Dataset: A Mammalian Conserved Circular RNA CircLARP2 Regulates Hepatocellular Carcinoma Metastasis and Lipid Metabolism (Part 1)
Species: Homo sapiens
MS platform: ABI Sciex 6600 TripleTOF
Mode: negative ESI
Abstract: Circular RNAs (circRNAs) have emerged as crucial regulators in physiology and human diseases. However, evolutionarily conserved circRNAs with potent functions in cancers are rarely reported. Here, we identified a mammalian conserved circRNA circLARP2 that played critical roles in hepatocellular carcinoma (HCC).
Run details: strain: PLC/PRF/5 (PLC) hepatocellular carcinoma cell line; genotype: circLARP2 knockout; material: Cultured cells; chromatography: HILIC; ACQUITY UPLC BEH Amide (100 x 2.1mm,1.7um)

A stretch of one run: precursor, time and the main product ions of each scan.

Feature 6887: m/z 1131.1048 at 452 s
323.030 <13>
402.987 <300>
403.992 <13>
482.946 <13>
482.971 <13>
563.270 <13>
565.045 <1000>
566.044 <66>
727.075 <54>
806.965 <13>
806.989 <22>
807.041 <17>
889.089 <50>
969.059 <165>
1131.096 <463>

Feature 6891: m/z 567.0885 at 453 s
78.958 <54>
96.969 <23>
211.003 <22>
241.013 <70>
242.013 <11>
243.019 <23>
272.956 <13>
320.980 <31>
323.025 <1000>
324.028 <160>
325.030 <532>
384.985 <47>
385.989 <16>
386.986 <44>
402.990 <16>
404.995 <10>
565.045 <232>

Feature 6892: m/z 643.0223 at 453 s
78.958 <81>
96.970 <61>
210.997 <61>
241.015 <101>
243.010 <81>
319.001 <61>
323.027 <1000>
324.028 <383>
325.030 <939>
364.977 <101>
382.992 <943>
384.971 <101>
385.978 <81>
400.993 <80>
402.990 <81>
565.042 <272>
567.051 <605>
588.992 <348>
589.015 <101>
607.014 <186>
625.001 <259>
643.020 <340>

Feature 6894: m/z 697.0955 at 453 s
78.960 <19>
96.965 <9>
158.927 <9>
241.013 <9>
259.019 <28>
320.972 <19>
320.980 <9>
323.025 <364>
324.033 <19>
373.050 <52>
374.047 <9>
384.971 <28>
400.984 <9>
402.990 <37>
403.015 <9>
453.027 <28>
455.066 <84>
456.077 <9>
535.030 <9>
565.042 <107>
645.010 <28>
697.092 <1000>

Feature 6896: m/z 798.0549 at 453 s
323.030 <47>
384.980 <60>
402.970 <19>
563.273 <19>
565.042 <1000>
566.024 <28>
566.058 <47>
587.032 <221>
588.037 <19>
666.970 <28>
666.999 <72>
667.024 <19>
697.092 <19>
709.010 <107>
798.052 <19>

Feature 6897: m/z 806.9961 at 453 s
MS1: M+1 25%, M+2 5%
402.990 <1000>
403.992 <18>
482.959 <40>
806.989 <34>

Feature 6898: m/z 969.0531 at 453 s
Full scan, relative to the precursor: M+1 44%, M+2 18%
323.027 <25>
384.982 <15>
401.739 <15>
402.990 <695>
403.992 <25>
482.956 <20>
563.273 <20>
565.042 <1000>
566.048 <56>
645.007 <10>
709.025 <10>
727.019 <15>
806.997 <27>
807.017 <15>
807.995 <15>
969.050 <135>

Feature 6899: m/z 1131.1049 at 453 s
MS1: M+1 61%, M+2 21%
323.025 <20>
402.990 <72>
563.270 <12>
565.045 <1000>
566.041 <91>
727.049 <19>
727.087 <30>
806.989 <12>
889.089 <22>
969.046 <192>
970.035 <12>
1131.101 <405>

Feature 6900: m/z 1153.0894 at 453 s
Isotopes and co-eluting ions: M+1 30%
323.027 <16>
402.984 <22>
402.993 <11>
565.045 <303>
566.038 <22>
666.977 <11>
666.995 <11>
727.102 <11>
828.967 <11>
829.023 <11>
829.064 <27>
889.089 <11>
911.061 <113>
912.062 <16>
969.046 <11>
991.018 <153>
992.005 <11>
1131.001 <11>
1131.082 <11>
1131.134 <11>
1132.074 <11>
1153.096 <1000>

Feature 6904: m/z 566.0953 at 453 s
78.958 <54>
96.970 <29>
158.925 <11>
211.001 <18>
212.005 <10>
241.011 <55>
242.015 <32>
320.978 <31>
321.980 <20>
323.027 <737>
324.031 <1000>
325.031 <21>
384.980 <35>
385.987 <61>
402.993 <11>
403.998 <19>

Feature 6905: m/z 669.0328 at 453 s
78.961 <64>
96.968 <27>
158.925 <17>
211.001 <17>
241.013 <46>
242.015 <36>
281.031 <17>
320.967 <32>
321.990 <28>
323.027 <764>
324.028 <1000>
325.038 <40>
384.980 <58>
385.987 <98>
408.996 <58>
426.995 <61>
566.045 <539>
567.035 <20>
567.055 <21>
573.033 <207>
609.003 <23>
669.026 <177>

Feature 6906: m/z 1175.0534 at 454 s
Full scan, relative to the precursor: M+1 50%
323.030 <19>
565.042 <30>
565.076 <10>
573.020 <14>
669.030 <19>
688.951 <10>
770.981 <10>
850.950 <10>
933.056 <104>
934.052 <10>
1012.978 <36>
1013.018 <91>
1013.998 <10>
1014.025 <10>
1171.334 <10>
1171.396 <10>
1175.069 <1000>

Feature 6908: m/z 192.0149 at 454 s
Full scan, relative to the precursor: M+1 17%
62.964 <79>
78.718 <39>
78.961 <1000>
102.976 <39>

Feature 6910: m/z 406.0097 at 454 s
78.959 <1000>
80.961 <333>
85.031 <333>
111.024 <667>
112.028 <667>
114.027 <333>
145.093 <333>
158.928 <667>
160.928 <667>
160.944 <333>
176.985 <333>
196.103 <667>
213.119 <667>
213.132 <667>
257.117 <667>
274.973 <333>
275.959 <333>
306.019 <333>
308.020 <333>
324.038 <333>
387.991 <667>

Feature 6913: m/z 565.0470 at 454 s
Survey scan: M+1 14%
78.958 <81>
96.969 <42>
158.925 <10>
210.999 <41>
241.011 <165>
272.959 <23>
280.024 <26>
305.017 <21>
320.978 <108>
323.035 <1000>
323.874 <15>
384.983 <206>
402.991 <55>
565.052 <810>

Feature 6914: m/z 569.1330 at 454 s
78.958 <24>
210.999 <15>
241.011 <42>
280.019 <10>
320.973 <20>
323.027 <1000>
324.033 <13>
325.031 <16>
384.986 <46>
402.993 <17>
565.046 <242>

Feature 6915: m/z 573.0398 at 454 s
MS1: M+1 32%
78.958 <256>
96.970 <128>
111.021 <192>
202.932 <128>
241.008 <128>
269.066 <128>
302.959 <128>
323.022 <1000>
324.023 <128>
325.031 <128>
327.040 <192>
328.956 <319>
349.022 <192>
363.031 <192>
384.980 <192>
402.993 <128>
410.976 <542>
461.009 <319>
461.033 <128>
475.047 <128>
493.047 <128>
565.046 <965>

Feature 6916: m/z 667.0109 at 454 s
78.955 <52>
241.004 <52>
305.031 <52>
323.025 <104>
323.040 <52>
327.033 <52>
328.951 <52>
342.959 <260>
342.974 <156>
343.948 <52>
349.025 <52>
402.991 <706>
403.013 <104>
406.958 <104>
406.969 <104>
424.968 <1000>
425.006 <155>
504.950 <208>
565.046 <156>
572.048 <104>
573.013 <104>
667.003 <588>

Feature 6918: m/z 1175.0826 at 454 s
158.930 <68>
323.030 <68>
384.983 <340>
385.005 <272>
402.985 <68>
424.963 <68>
485.077 <68>
565.032 <136>
624.482 <68>
629.059 <68>
644.376 <136>
666.981 <68>
688.940 <68>
708.962 <68>
709.019 <427>
709.992 <68>
850.962 <136>
851.007 <136>
851.052 <136>
933.048 <1000>
934.044 <68>
1013.014 <589>

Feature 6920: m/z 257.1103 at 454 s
78.951 <1000>
96.967 <1000>
136.966 <1000>
176.934 <1000>
176.949 <1000>

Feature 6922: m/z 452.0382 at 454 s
78.958 <1000>
96.969 <174>
158.927 <484>
176.932 <131>
192.014 <87>
210.031 <262>
210.995 <44>
212.935 <44>
230.944 <87>
241.008 <87>
272.949 <44>
282.035 <174>
300.043 <460>
323.035 <44>
362.001 <87>
380.006 <174>
452.032 <87>

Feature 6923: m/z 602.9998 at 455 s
78.960 <125>
96.972 <75>
158.921 <223>
176.934 <100>
241.010 <50>
272.961 <100>
280.014 <100>
282.035 <230>
298.031 <75>
300.055 <100>
302.045 <50>
305.012 <50>
323.020 <100>
358.930 <50>
359.983 <125>
361.995 <75>
380.014 <1000>
381.978 <75>
384.983 <773>
402.993 <211>
560.010 <100>
602.998 <241>

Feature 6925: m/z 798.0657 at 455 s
320.970 <23>
323.032 <83>
384.983 <14>
402.982 <23>
402.999 <18>
482.959 <18>
563.283 <14>
565.039 <1000>
566.051 <47>
587.019 <170>
588.010 <14>
645.003 <23>
666.996 <76>
798.065 <23>

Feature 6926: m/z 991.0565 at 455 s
241.006 <29>
243.026 <29>
323.027 <147>
402.996 <262>
422.925 <29>
424.962 <29>
504.918 <29>
504.956 <88>
563.280 <29>
565.039 <1000>
566.041 <88>
587.009 <88>
587.043 <59>
666.992 <545>
667.997 <59>
668.016 <59>
749.017 <117>
750.018 <59>
828.919 <59>
828.947 <147>
828.967 <147>
829.004 <59>

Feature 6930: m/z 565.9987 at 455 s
78.958 <44>
96.969 <26>
211.003 <16>
241.010 <30>
242.013 <18>
272.956 <11>
320.980 <27>
321.978 <16>
323.025 <608>
324.028 <1000>
325.028 <16>
384.983 <34>
385.987 <59>
402.993 <15>
403.995 <24>

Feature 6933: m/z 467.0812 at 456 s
62.965 <51>
74.021 <51>
78.961 <1000>
86.026 <101>
96.966 <152>
97.044 <51>
100.003 <51>
106.001 <101>
128.037 <338>
143.039 <101>
162.022 <152>
169.067 <101>
175.014 <101>
179.043 <152>
182.094 <101>
185.059 <101>
197.056 <101>
210.088 <101>
254.075 <101>
272.096 <152>
304.053 <530>
306.075 <101>

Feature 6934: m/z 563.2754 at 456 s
78.960 <199>
96.966 <294>
111.019 <67>
158.925 <213>
174.977 <40>
176.932 <74>
238.891 <108>
239.006 <67>
241.006 <473>
256.912 <54>
272.956 <297>
318.959 <80>
321.045 <54>
323.025 <1000>
324.031 <67>
338.983 <352>
384.985 <596>
402.990 <628>
403.995 <67>
464.942 <134>
465.958 <54>
482.959 <67>

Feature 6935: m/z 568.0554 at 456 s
78.960 <74>
80.963 <21>
96.969 <55>
160.931 <17>
241.010 <69>
242.015 <30>
243.015 <21>
320.977 <21>
322.977 <38>
323.025 <469>
324.026 <593>
325.031 <540>
326.034 <670>
384.980 <44>
385.984 <62>
386.992 <101>
387.996 <80>
402.988 <56>
403.990 <21>
404.990 <58>
406.003 <31>
568.056 <1000>

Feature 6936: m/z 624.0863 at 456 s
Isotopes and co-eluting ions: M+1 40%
78.959 <66>
96.966 <26>
210.995 <13>
238.893 <13>
241.004 <13>
280.031 <13>
282.045 <20>
300.043 <884>
301.034 <13>
301.049 <20>
323.030 <1000>
324.036 <59>
325.036 <33>
326.040 <43>
380.019 <26>
382.016 <20>
386.978 <20>
402.988 <97>
568.042 <63>
588.978 <20>
588.999 <26>
606.062 <26>

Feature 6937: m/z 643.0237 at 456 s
78.956 <33>
158.925 <22>
174.944 <22>
238.891 <33>
241.010 <22>
300.048 <188>
305.014 <56>
318.987 <63>
323.027 <460>
364.982 <197>
382.989 <1000>
384.983 <209>
401.004 <286>
402.990 <33>
444.938 <234>
462.957 <33>
464.948 <33>
480.966 <33>
491.027 <33>
588.989 <269>
606.997 <366>
625.002 <254>

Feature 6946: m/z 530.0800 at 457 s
78.959 <118>
96.970 <44>
176.932 <15>
178.870 <15>
184.062 <30>
198.992 <15>
210.997 <15>
211.012 <30>
228.998 <15>
229.013 <74>
282.040 <30>
299.114 <30>
300.046 <1000>
301.042 <30>
301.057 <30>

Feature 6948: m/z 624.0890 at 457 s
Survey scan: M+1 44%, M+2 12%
78.959 <35>
96.970 <26>
211.003 <21>
241.006 <18>
300.048 <234>
305.017 <11>
320.967 <26>
323.030 <1000>
324.026 <14>
384.988 <49>
402.999 <38>
565.046 <325>

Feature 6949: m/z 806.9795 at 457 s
150.978 <11>
300.041 <212>
301.049 <11>
304.997 <11>
305.034 <11>
322.021 <11>
323.022 <216>
324.038 <23>
380.003 <23>
384.986 <23>
385.002 <11>
402.991 <1000>
403.987 <23>
443.138 <11>
482.919 <11>
482.962 <57>
482.981 <34>
483.006 <11>
483.024 <23>
565.049 <57>
645.004 <23>
806.970 <57>

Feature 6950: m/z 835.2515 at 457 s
119.031 <350>
202.064 <175>
220.086 <350>
290.082 <700>
300.036 <175>
323.002 <175>
384.986 <175>
402.971 <350>
403.002 <1000>
464.909 <175>
466.152 <175>
482.956 <350>
565.039 <175>
587.003 <175>
602.988 <175>
704.943 <525>
722.934 <175>
722.968 <700>
722.983 <175>
806.994 <175>
832.654 <350>
832.678 <525>

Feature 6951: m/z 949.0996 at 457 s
111.016 <7>
305.017 <7>
417.000 <14>
437.051 <7>
539.509 <7>
549.071 <7>
565.036 <7>
587.040 <7>
611.023 <7>
643.071 <89>
644.055 <7>
704.752 <7>
704.901 <7>
705.021 <7>
835.291 <108>
836.303 <34>
837.075 <14>
837.111 <7>
855.128 <14>
888.894 <7>
931.087 <7>
949.087 <1000>

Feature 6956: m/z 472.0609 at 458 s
78.960 <211>
88.041 <18>
96.007 <35>
96.969 <57>
102.052 <18>
115.000 <27>
115.006 <18>
127.050 <159>
128.034 <74>
138.059 <18>
145.065 <18>
146.045 <27>
155.040 <27>
155.050 <27>
169.060 <27>
187.075 <35>
199.000 <27>
250.922 <27>
300.048 <1000>
301.047 <27>
323.993 <27>
435.994 <35>

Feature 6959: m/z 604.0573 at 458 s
78.956 <49>
96.966 <9>
111.016 <5>
158.923 <39>
176.938 <14>
258.941 <5>
262.013 <13>
272.954 <44>
280.022 <84>
282.043 <14>
298.026 <48>
300.048 <87>
301.049 <9>
305.014 <22>
323.022 <24>
359.988 <80>
380.012 <58>
384.980 <279>
385.987 <8>
402.993 <160>
602.150 <10>
604.051 <1000>

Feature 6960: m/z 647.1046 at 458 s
78.963 <35>
158.923 <13>
211.006 <13>
280.022 <32>
298.024 <13>
300.051 <255>
323.025 <1000>
324.028 <21>
346.041 <28>
359.996 <21>
380.001 <21>
380.028 <13>
384.980 <71>
402.999 <64>
604.055 <245>
605.060 <17>

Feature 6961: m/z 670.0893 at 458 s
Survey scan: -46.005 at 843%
78.956 <24>
96.966 <24>
210.019 <12>
262.004 <12>
280.019 <24>
298.009 <12>
299.117 <12>
300.046 <115>
323.025 <1000>
324.036 <48>
346.052 <92>
347.048 <12>
359.983 <12>
384.975 <12>
402.977 <24>
403.010 <24>
403.984 <12>
407.914 <12>
574.019 <24>
574.043 <36>
604.061 <89>
610.013 <24>

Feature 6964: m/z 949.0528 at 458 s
290.085 <78>
305.007 <39>
469.517 <39>
587.016 <39>
611.030 <78>
643.064 <156>
643.093 <78>
704.939 <78>
705.006 <78>
835.283 <1000>
835.324 <153>
836.270 <117>
836.290 <78>
837.075 <39>
855.111 <39>
931.010 <39>
931.057 <78>
946.077 <39>
946.163 <39>

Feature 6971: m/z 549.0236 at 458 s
78.961 <281>
96.965 <141>
111.018 <141>
158.928 <421>
192.990 <141>
199.000 <141>
210.023 <141>
224.968 <141>
224.982 <281>
272.968 <141>
285.069 <141>
285.083 <141>
290.954 <141>
300.036 <141>
300.050 <846>
301.052 <141>
323.010 <281>
323.030 <562>
346.062 <281>
384.985 <562>
402.990 <1000>
549.018 <562>

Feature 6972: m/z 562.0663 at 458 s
78.961 <263>
96.970 <571>
111.016 <38>
134.043 <38>
154.056 <38>
158.921 <153>
158.932 <76>
241.013 <1000>
272.954 <76>
280.017 <76>
282.040 <38>
300.041 <76>
305.002 <38>
318.889 <38>
320.022 <153>
320.965 <38>
320.980 <233>
323.032 <245>
338.989 <578>
384.994 <153>
402.990 <306>
490.016 <76>

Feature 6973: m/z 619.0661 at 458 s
96.966 <500>
158.927 <500>
238.986 <250>
241.008 <500>
241.021 <750>
272.954 <250>
273.035 <250>
280.024 <250>
295.026 <500>
300.046 <250>
313.032 <250>
320.032 <250>
323.020 <750>
338.991 <500>
346.065 <250>
374.996 <500>
380.011 <500>
384.980 <1000>
384.999 <500>
385.973 <250>
402.979 <500>
563.027 <500>

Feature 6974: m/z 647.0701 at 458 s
78.959 <25>
96.968 <30>
198.996 <15>
210.997 <20>
280.022 <15>
282.047 <10>
300.048 <466>
301.054 <10>
322.023 <10>
322.041 <10>
323.030 <1000>
324.026 <31>
346.049 <53>
402.996 <20>
426.014 <15>
619.062 <10>
619.086 <10>

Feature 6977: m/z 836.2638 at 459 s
290.087 <1000>
323.022 <250>
704.942 <750>
704.976 <250>
722.929 <250>
722.963 <250>
722.994 <250>
833.647 <250>

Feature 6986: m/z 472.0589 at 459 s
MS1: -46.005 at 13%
78.959 <213>
96.972 <112>
128.039 <17>
190.952 <17>
199.000 <17>
241.015 <25>
250.920 <17>
259.024 <17>
264.028 <17>
282.038 <17>
300.048 <1000>
301.042 <17>
301.056 <34>
323.985 <17>
341.999 <17>
403.956 <17>
421.978 <17>
435.982 <34>
436.003 <17>
454.000 <17>
462.105 <34>

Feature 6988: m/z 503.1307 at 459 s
78.961 <469>
96.970 <525>
171.006 <81>
180.028 <81>
180.981 <244>
180.996 <163>
210.999 <163>
229.009 <81>
258.956 <81>
259.024 <81>
264.030 <163>
273.040 <163>
282.045 <958>
300.046 <1000>
300.854 <81>
313.047 <163>
323.022 <244>
373.053 <163>
402.080 <244>
406.108 <81>
485.089 <407>
485.114 <163>

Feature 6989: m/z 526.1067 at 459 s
78.961 <45>
96.963 <45>
96.970 <68>
111.021 <45>
153.065 <23>
185.053 <23>
192.985 <23>
197.058 <23>
211.003 <45>
241.087 <45>
280.024 <45>
282.043 <90>
300.048 <133>
300.866 <45>
323.030 <395>
350.104 <45>
402.080 <45>
414.066 <45>
414.089 <68>
483.104 <90>
503.117 <90>
526.113 <1000>

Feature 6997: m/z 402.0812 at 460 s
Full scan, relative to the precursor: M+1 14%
78.960 <593>
87.012 <60>
96.971 <186>
97.013 <40>
110.984 <60>
111.019 <60>
132.028 <40>
138.978 <40>
156.935 <60>
158.926 <242>
168.032 <40>
169.030 <40>
174.951 <80>
178.885 <40>
198.922 <60>
223.001 <309>
272.951 <60>
290.087 <60>
323.024 <40>
365.978 <40>
384.982 <80>
402.076 <1000>

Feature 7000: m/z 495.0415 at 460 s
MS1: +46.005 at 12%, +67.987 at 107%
78.958 <83>
96.969 <53>
111.015 <26>
111.021 <13>
113.040 <26>
128.034 <39>
146.044 <157>
153.065 <13>
171.002 <13>
197.054 <13>
210.995 <39>
214.080 <26>
243.058 <26>
280.030 <39>
323.027 <1000>
324.017 <26>
324.038 <26>
343.117 <26>
364.987 <66>
382.999 <66>
458.956 <39>
463.162 <53>

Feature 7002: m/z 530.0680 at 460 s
78.960 <90>
96.967 <171>
138.973 <11>
198.996 <44>
210.999 <33>
229.006 <44>
282.030 <11>
298.099 <11>
299.116 <22>
300.050 <1000>
301.046 <44>
308.064 <11>
323.024 <22>
323.034 <11>
403.969 <11>
414.020 <11>
414.083 <11>
421.972 <11>
432.073 <11>
432.105 <11>
483.079 <11>
526.116 <55>

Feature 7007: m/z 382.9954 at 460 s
78.958 <1000>
111.018 <95>
113.031 <95>
114.048 <95>
114.060 <95>
131.061 <95>
134.046 <190>
136.961 <95>
143.041 <95>
158.918 <95>
171.075 <284>
229.015 <95>
243.015 <95>
270.965 <95>
322.038 <95>
364.979 <95>
382.991 <95>

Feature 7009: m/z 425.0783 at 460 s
74.023 <112>
78.960 <367>
96.967 <224>
105.995 <821>
128.037 <168>
134.051 <112>
143.042 <224>
144.052 <112>
151.048 <112>
153.065 <468>
158.925 <168>
171.077 <525>
175.016 <112>
192.988 <112>
197.054 <1000>
203.046 <112>
231.044 <112>
249.053 <112>
272.960 <112>
304.057 <168>
312.952 <112>
313.039 <112>

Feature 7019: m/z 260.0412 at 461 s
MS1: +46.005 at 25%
42.000 <1000>
57.033 <200>
71.015 <200>
78.959 <400>
83.932 <200>
85.030 <800>
88.036 <200>
88.045 <600>
93.044 <400>
93.049 <200>
96.044 <200>
96.967 <200>
100.037 <800>
110.063 <400>
126.056 <600>
132.032 <800>
154.049 <600>

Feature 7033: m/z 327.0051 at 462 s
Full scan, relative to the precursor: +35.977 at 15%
41.996 <31>
57.973 <62>
59.008 <31>
62.965 <31>
74.023 <31>
78.960 <657>
83.018 <31>
96.967 <1000>
97.039 <31>
100.006 <31>
109.046 <62>
111.016 <31>
114.054 <31>
114.998 <31>
124.029 <62>
138.973 <31>
143.024 <62>
150.984 <31>
151.048 <31>
154.975 <31>
159.006 <31>
167.020 <31>

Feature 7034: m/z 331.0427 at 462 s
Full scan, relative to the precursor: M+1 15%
59.018 <56>
78.958 <1000>
96.965 <112>
115.009 <56>
128.029 <56>
128.039 <56>
146.044 <56>
150.983 <168>
159.006 <56>
171.009 <112>
174.966 <56>
182.937 <56>
196.948 <56>
210.999 <56>
214.959 <168>
218.974 <56>
241.002 <56>
243.030 <56>
259.024 <938>

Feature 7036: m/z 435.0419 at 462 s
41.997 <24>
71.011 <24>
78.961 <220>
79.956 <24>
96.970 <278>
98.019 <24>
99.009 <24>
111.019 <73>
113.021 <24>
115.006 <24>
128.037 <73>
138.973 <24>
143.042 <49>
150.981 <49>
210.997 <191>
211.013 <73>
254.987 <144>
280.021 <98>
323.032 <1000>
324.020 <49>
355.080 <293>
435.043 <263>

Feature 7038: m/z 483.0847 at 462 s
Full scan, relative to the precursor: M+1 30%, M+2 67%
74.017 <68>
78.956 <68>
96.965 <204>
100.049 <136>
128.034 <136>
143.049 <204>
169.058 <136>
175.018 <136>
178.018 <340>
179.049 <136>
197.056 <136>
225.012 <372>
226.088 <136>
272.086 <409>
273.053 <136>
273.086 <136>
282.045 <136>
304.062 <1000>
306.065 <204>
313.034 <136>
345.053 <136>
446.094 <136>

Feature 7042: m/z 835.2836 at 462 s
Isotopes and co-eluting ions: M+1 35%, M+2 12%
96.965 <40>
96.974 <20>
211.007 <60>
290.068 <20>
290.089 <40>
300.043 <40>
323.030 <60>
328.032 <40>
328.052 <20>
384.982 <60>
419.039 <20>
437.050 <20>
517.006 <20>
540.053 <40>
554.086 <60>
555.073 <20>
572.111 <60>
572.142 <20>
652.077 <226>
653.057 <40>
653.086 <60>
835.290 <1000>

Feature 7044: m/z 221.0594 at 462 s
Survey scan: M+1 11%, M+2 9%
78.959 <1000>
120.014 <667>

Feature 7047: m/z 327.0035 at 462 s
59.013 <65>
71.009 <65>
74.028 <65>
78.959 <790>
88.040 <65>
96.007 <65>
96.970 <1000>
114.022 <65>
115.001 <65>
124.020 <65>
143.031 <65>
151.050 <131>
154.982 <65>
155.045 <196>
167.030 <131>
168.022 <65>
168.986 <65>
169.005 <65>
171.015 <65>
186.012 <196>
187.015 <131>
210.997 <131>

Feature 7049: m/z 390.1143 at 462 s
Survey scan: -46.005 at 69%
78.961 <1000>
88.036 <333>
96.008 <333>
96.967 <667>
114.997 <333>
115.051 <667>
127.047 <667>
128.037 <1000>
132.029 <667>
143.046 <667>
145.058 <333>
156.940 <333>
167.047 <333>
174.955 <333>
179.041 <667>
185.064 <333>
193.059 <333>
197.050 <667>
225.018 <667>
226.027 <333>
226.082 <667>
275.098 <667>

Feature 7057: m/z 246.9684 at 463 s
40.023 <32>
42.001 <129>
56.053 <97>
68.053 <32>
72.011 <32>
74.027 <969>
78.960 <1000>
84.048 <65>
95.060 <32>
96.967 <32>
97.073 <32>
110.046 <32>
111.056 <32>
113.075 <32>
123.056 <32>
125.078 <97>
138.922 <65>
139.052 <221>
139.067 <32>
150.983 <420>
151.043 <32>
174.945 <234>
